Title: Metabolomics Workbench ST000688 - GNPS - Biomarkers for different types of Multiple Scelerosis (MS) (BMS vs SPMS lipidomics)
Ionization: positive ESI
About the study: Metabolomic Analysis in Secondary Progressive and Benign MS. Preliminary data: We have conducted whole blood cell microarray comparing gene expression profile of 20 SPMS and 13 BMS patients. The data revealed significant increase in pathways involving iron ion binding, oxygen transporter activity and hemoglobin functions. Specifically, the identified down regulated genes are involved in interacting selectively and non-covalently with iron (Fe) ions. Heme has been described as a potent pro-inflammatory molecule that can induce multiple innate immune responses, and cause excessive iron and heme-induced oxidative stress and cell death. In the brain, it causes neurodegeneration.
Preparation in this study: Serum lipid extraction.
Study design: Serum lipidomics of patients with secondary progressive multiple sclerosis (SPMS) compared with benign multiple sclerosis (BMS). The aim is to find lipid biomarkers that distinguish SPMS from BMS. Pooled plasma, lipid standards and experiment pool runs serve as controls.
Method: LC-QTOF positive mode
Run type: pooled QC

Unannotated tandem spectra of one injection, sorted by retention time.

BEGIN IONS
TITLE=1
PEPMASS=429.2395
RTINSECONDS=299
59.061 2
88.110 2
135.080 2
165.090 29
177.086 4
179.108 3
205.116 12
219.141 5
261.182 4
411.358 2
429.241 100
END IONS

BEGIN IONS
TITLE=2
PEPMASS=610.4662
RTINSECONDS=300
165.090 30
239.098 6
355.071 6
363.249 4
431.389 100
550.324 19
592.418 5
593.441 5
593.458 7
END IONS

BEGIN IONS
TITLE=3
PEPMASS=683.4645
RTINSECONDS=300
59.062 7
500.487 5
510.192 4
511.186 7
545.278 5
565.261 4
566.248 7
567.248 3
621.314 9
622.314 12
623.242 4
623.315 55
623.351 14
623.435 19
624.430 25
642.277 4
643.289 18
683.461 100
END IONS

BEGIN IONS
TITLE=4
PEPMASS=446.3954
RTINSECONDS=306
83.084 7
123.118 5
139.076 23
163.145 7
165.055 9
165.091 15
175.106 6
193.086 6
203.134 6
290.297 17
308.304 9
308.320 7
410.348 12
418.381 12
428.359 15
428.389 100
429.371 15
446.397 55
END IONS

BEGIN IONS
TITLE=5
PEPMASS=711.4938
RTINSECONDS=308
59.062 6
146.980 3
184.073 4
474.461 9
492.469 4
514.458 100
528.480 4
638.448 48
652.459 13
697.524 9
711.493 44
END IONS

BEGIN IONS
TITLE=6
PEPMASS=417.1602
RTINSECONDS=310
147.115 5
162.947 10
215.141 4
222.016 5
236.237 3
305.030 6
335.123 3
335.175 4
348.244 21
348.746 5
357.247 100
357.751 15
357.784 3
361.098 8
366.253 22
390.169 5
417.158 95
END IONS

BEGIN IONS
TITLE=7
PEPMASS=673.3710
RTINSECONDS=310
184.072 100
656.503 7
673.376 40
END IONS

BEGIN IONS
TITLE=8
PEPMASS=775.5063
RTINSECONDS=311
146.981 1
184.072 5
185.074 1
446.233 1
570.460 1
591.437 2
592.442 12
656.412 1
697.530 1
713.491 1
715.429 1
716.435 10
757.512 1
773.008 1
775.509 100
END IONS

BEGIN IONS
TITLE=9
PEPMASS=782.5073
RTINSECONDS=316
184.072 7
217.158 1
219.174 9
260.164 7
303.170 3
346.176 8
514.457 3
541.479 1
564.342 10
599.465 1
599.497 2
638.451 7
665.469 2
697.524 21
723.490 4
724.540 5
764.559 1
782.508 100
END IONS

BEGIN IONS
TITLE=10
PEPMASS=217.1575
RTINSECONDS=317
57.072 6
91.056 2
98.975 3
128.063 1
131.049 1
133.100 4
145.064 2
146.073 2
153.070 2
157.014 1
159.081 2
161.095 20
172.087 2
173.076 1
173.093 4
174.099 1
187.110 3
217.159 100
END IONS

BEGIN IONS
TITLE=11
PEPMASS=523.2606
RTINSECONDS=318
107.049 7
115.053 1
117.065 2
131.049 4
131.085 5
144.055 4
147.079 2
159.020 8
159.080 42
215.082 10
253.121 7
262.250 2
523.260 100
END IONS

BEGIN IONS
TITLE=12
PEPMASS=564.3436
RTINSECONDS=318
203.141 3
217.161 4
219.173 78
260.164 23
346.176 46
564.342 100
END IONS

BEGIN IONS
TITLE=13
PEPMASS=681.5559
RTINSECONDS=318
184.073 22
185.075 15
186.075 14
263.257 8
271.206 6
279.112 6
363.173 11
498.481 20
509.185 16
565.242 15
621.309 58
621.347 4
622.312 4
622.476 33
639.349 6
646.283 3
663.471 6
681.547 100
END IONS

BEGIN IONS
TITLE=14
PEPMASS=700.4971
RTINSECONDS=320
124.999 1
146.981 4
184.073 12
450.301 1
495.438 6
500.311 1
517.420 12
641.368 1
641.414 10
641.461 1
700.487 100
END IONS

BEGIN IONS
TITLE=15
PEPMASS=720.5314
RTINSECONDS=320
184.073 5
185.075 1
262.252 1
280.262 2
461.789 2
500.484 8
501.488 2
518.492 9
519.493 2
621.347 4
636.420 1
650.418 1
654.418 1
680.431 4
690.997 6
691.501 5
718.739 1
720.533 100
END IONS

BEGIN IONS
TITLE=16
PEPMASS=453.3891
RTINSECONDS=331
173.130 2
187.036 7
393.375 7
413.251 4
417.364 4
435.381 35
436.360 4
453.391 100
END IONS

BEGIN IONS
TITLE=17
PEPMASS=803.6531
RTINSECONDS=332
146.981 8
184.072 47
219.174 24
220.176 17
413.267 13
598.492 19
619.468 13
620.471 86
743.463 11
744.466 100
786.539 9
803.663 95
END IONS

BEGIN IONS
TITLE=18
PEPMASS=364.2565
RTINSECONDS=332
57.070 2
118.922 7
121.104 1
136.930 3
162.945 43
180.956 3
222.023 6
239.140 2
250.252 27
251.255 4
294.209 7
347.315 5
355.253 39
355.757 8
364.257 100
END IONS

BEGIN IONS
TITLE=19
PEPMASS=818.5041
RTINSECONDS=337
162.956 1
184.073 4
185.076 1
203.144 2
219.175 13
635.461 2
730.540 2
731.544 4
752.532 1
759.439 13
760.558 1
800.459 1
818.511 100
END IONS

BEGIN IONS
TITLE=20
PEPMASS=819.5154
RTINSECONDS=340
162.954 2
184.072 6
185.075 2
241.158 2
370.174 4
502.326 1
588.342 5
636.447 2
693.475 2
732.542 7
737.550 4
752.533 2
753.520 4
760.439 10
760.513 2
789.994 3
806.509 37
819.516 100
END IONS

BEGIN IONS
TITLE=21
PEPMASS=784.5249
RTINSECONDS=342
184.072 32
219.174 100
601.478 10
725.470 11
END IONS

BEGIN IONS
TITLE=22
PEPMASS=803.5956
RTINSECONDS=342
184.073 9
219.174 100
220.178 76
221.181 19
620.474 15
730.468 3
744.467 15
786.530 30
END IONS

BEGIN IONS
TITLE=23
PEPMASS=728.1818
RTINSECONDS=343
184.072 100
185.075 13
219.173 3
END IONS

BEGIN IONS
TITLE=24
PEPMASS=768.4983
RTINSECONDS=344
162.955 3
184.072 18
547.471 2
585.429 2
709.420 24
709.487 1
768.494 100
END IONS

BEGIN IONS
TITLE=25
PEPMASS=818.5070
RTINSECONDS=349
162.953 2
179.107 2
184.072 12
219.173 7
220.178 2
364.190 1
516.308 3
577.267 1
584.506 1
635.446 2
689.395 2
731.538 3
745.462 2
759.434 19
760.563 1
760.595 2
801.517 1
818.510 100
END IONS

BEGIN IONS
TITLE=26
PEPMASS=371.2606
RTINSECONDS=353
86.098 7
104.106 6
118.921 11
129.056 15
136.932 4
147.061 2
154.941 2
162.946 44
180.957 11
180.965 5
222.020 10
239.139 2
240.034 15
264.268 24
362.259 29
362.759 19
363.254 5
371.264 100
END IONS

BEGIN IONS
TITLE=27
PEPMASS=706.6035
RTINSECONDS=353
184.073 100
185.076 48
186.078 40
187.080 5
688.572 5
END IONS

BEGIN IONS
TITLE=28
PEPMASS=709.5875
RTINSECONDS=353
184.073 9
185.076 4
186.077 6
187.078 1
496.500 2
502.502 2
520.505 1
526.517 15
650.509 32
706.611 2
709.583 100
END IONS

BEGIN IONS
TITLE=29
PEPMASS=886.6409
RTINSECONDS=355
184.073 11
264.268 1
367.139 1
703.574 18
886.641 100
END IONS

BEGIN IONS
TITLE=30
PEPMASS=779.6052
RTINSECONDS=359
146.981 11
184.073 41
574.491 17
595.469 15
596.472 94
719.462 10
720.465 100
777.018 4
END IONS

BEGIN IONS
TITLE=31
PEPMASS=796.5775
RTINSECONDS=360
125.000 2
184.073 28
185.076 3
186.078 1
198.089 7
502.329 3
520.332 1
599.498 1
621.480 1
627.532 2
737.446 6
745.470 1
766.539 1
782.570 7
788.580 8
789.492 1
789.575 1
796.579 100
END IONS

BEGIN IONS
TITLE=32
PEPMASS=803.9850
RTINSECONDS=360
146.982 10
184.072 4
599.504 17
621.486 86
745.479 100
801.958 4
END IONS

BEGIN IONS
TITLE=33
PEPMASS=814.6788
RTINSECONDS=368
86.097 6
184.073 42
198.089 2
550.329 2
568.505 2
627.532 2
628.540 3
629.548 52
631.519 2
673.518 7
743.607 4
754.526 2
755.502 2
756.553 12
806.569 19
814.681 100
END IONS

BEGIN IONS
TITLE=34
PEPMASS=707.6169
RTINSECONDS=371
184.074 100
185.077 28
186.078 9
END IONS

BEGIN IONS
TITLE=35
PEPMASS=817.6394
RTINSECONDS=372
86.098 4
124.999 1
184.073 22
185.076 2
198.089 3
550.329 2
634.489 1
645.483 1
646.479 1
746.567 7
758.484 2
769.479 2
770.482 1
804.553 1
806.566 16
807.570 4
815.021 1
817.641 100
END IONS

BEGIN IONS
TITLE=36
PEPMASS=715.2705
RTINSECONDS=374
184.074 100
185.072 11
574.492 76
574.517 10
END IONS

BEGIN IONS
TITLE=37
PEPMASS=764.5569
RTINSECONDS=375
184.074 13
579.535 21
623.504 100
END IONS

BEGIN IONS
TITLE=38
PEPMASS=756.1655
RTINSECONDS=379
184.072 100
185.076 6
END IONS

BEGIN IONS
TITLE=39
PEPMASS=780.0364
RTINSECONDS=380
146.981 12
184.073 18
575.504 20
597.485 75
721.478 100
759.574 4
778.043 4
END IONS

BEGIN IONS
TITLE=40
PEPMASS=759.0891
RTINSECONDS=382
86.098 4
125.000 8
184.073 100
185.075 22
757.127 5
END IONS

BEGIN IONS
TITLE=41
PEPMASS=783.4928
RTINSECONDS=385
125.000 4
184.073 100
185.076 33
781.044 7
END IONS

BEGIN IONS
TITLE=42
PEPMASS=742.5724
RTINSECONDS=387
184.072 21
599.500 3
600.506 5
601.514 100
742.567 75
END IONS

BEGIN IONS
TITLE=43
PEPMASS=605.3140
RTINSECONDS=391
117.010 9
347.179 2
403.247 1
575.304 37
603.367 2
605.315 100
END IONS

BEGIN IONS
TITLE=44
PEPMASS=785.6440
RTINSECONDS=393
86.098 3
125.000 7
184.073 100
184.957 6
185.075 34
783.060 13
END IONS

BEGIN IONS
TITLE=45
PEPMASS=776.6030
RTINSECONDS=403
184.073 32
185.075 6
186.077 7
385.273 25
386.277 42
387.281 31
390.277 16
391.280 21
392.283 13
635.538 100
758.543 4
772.583 4
774.089 4
END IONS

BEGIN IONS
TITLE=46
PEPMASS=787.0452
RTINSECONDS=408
184.073 100
185.076 14
787.048 4
END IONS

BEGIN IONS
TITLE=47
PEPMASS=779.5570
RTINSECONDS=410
184.073 5
445.273 1
478.328 9
479.333 1
491.298 1
504.344 11
505.349 2
577.517 4
596.535 5
607.565 2
638.547 1
651.437 4
651.940 2
666.289 1
720.530 8
739.459 2
772.517 1
779.559 100
END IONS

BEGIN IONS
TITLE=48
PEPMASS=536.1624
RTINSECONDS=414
147.066 12
149.046 6
221.085 4
223.062 4
265.021 5
281.051 91
299.063 24
326.965 15
341.020 9
355.074 4
415.036 26
503.107 35
519.140 27
536.164 100
END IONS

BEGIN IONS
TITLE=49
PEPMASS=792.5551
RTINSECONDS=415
184.073 13
651.533 100
792.564 98
END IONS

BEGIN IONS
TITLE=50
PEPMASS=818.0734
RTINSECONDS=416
124.999 8
184.073 90
502.326 7
506.361 12
507.365 3
524.370 8
526.327 11
527.331 3
604.530 3
675.940 6
677.549 9
759.502 3
810.599 41
815.428 3
818.074 100
END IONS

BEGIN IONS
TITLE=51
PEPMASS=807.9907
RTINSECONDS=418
146.981 10
184.073 38
603.535 19
625.518 74
749.510 100
786.596 8
END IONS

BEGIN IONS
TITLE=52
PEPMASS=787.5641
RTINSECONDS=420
86.098 4
125.000 8
184.073 100
184.958 5
185.075 33
525.373 3
785.070 14
END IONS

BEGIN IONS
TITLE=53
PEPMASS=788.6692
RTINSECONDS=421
125.000 6
184.073 100
185.075 56
186.077 31
786.068 10
END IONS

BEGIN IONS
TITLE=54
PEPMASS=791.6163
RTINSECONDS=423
184.073 11
185.075 6
186.078 6
187.079 2
341.305 1
603.536 1
606.551 2
625.514 1
627.533 3
628.539 1
649.517 1
650.520 5
732.502 1
748.495 2
774.608 1
786.599 1
789.083 1
791.615 100
END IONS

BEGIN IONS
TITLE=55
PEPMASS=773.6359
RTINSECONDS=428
184.073 40
185.076 8
186.077 2
632.562 1
773.642 100
END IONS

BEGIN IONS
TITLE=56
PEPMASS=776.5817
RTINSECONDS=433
184.073 7
294.316 3
385.275 100
392.293 48
508.284 4
635.541 16
758.549 4
END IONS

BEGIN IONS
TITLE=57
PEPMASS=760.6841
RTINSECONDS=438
125.000 5
184.073 100
185.076 32
742.630 7
758.185 4
END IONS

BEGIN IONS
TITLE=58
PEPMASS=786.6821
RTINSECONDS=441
124.999 6
184.072 100
185.075 33
768.645 8
784.119 5
END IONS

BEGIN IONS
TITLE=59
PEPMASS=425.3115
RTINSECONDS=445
86.098 2
118.919 2
136.931 1
162.947 16
180.956 4
184.072 2
222.019 3
240.031 3
262.252 10
263.258 1
264.269 3
265.269 1
345.210 3
399.168 1
410.305 1
416.306 11
416.811 4
425.311 100
END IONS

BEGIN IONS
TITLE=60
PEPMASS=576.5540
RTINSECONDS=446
89.060 3
133.085 4
151.097 1
177.112 2
195.122 26
224.239 1
236.237 16
254.245 3
264.269 4
282.281 1
363.311 1
377.327 3
391.335 1
525.898 1
546.555 1
558.559 4
559.953 1
576.560 100
END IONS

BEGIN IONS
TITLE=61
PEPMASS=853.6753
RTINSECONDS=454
184.074 2
670.611 12
736.561 1
793.524 1
793.595 1
794.519 2
794.604 15
795.637 2
810.595 1
823.629 1
824.109 1
836.620 1
853.676 100
END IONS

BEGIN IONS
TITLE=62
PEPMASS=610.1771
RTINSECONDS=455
263.237 4
311.258 11
313.274 59
337.274 51
339.289 12
575.504 100
593.515 6
610.185 6
END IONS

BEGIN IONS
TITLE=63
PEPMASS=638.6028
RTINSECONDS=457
283.264 17
311.296 15
337.272 4
338.278 6
339.285 8
340.294 7
341.295 5
603.525 23
621.312 2
621.538 7
638.608 100
END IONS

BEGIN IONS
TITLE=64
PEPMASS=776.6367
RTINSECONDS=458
184.073 100
185.076 16
186.077 10
439.202 5
495.265 13
551.326 6
733.505 5
758.641 3
END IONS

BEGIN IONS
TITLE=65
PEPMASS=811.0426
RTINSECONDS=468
184.073 100
185.075 5
626.585 41
627.588 56
628.591 20
750.577 36
751.580 85
752.584 62
809.022 5
END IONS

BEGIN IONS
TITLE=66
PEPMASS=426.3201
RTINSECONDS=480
81.068 2
86.099 2
104.110 1
118.921 3
133.100 2
162.946 20
180.956 5
222.019 2
240.032 2
262.254 12
264.271 5
285.684 2
374.369 2
406.338 3
417.312 27
417.813 8
424.350 3
426.320 100
END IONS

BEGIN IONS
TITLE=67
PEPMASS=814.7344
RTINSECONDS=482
125.000 4
184.073 100
185.076 25
796.675 8
812.064 4
END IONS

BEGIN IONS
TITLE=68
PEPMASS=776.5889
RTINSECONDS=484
125.000 1
184.072 17
185.076 4
186.077 2
198.090 1
385.275 4
392.290 1
477.356 2
479.375 4
635.530 1
652.600 18
699.388 1
716.462 2
759.608 2
774.102 1
776.600 100
END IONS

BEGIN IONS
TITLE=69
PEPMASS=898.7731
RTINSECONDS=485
86.097 6
693.618 6
715.600 25
827.698 6
839.592 100
898.772 90
END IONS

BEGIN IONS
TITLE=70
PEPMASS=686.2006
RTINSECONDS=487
221.084 4
222.082 1
281.048 3
297.103 4
341.020 3
342.019 4
343.017 9
355.071 5
357.075 7
391.290 2
401.976 2
402.986 4
429.090 7
430.086 8
431.085 14
651.401 2
669.502 2
686.203 100
END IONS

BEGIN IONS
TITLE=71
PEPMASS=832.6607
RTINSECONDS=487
146.981 6
184.073 100
185.075 15
186.076 3
627.533 8
630.616 4
649.517 81
652.656 15
669.661 8
670.659 35
691.607 5
773.510 78
789.574 4
803.113 4
814.694 3
829.886 5
829.948 7
END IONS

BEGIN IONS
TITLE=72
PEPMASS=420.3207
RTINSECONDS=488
86.098 3
118.920 2
149.023 3
162.945 18
180.956 2
184.070 2
222.019 3
240.030 5
262.977 2
264.265 4
295.707 2
313.003 3
322.996 2
325.039 6
355.079 2
411.314 25
411.816 8
420.319 100
END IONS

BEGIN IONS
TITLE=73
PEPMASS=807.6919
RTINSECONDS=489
184.073 3
594.621 1
600.600 1
624.502 1
624.565 2
624.626 8
748.494 1
748.567 4
748.619 22
807.692 100
END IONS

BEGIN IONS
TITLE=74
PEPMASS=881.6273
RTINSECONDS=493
184.072 1
640.601 5
764.590 16
822.624 2
823.665 44
881.623 100
END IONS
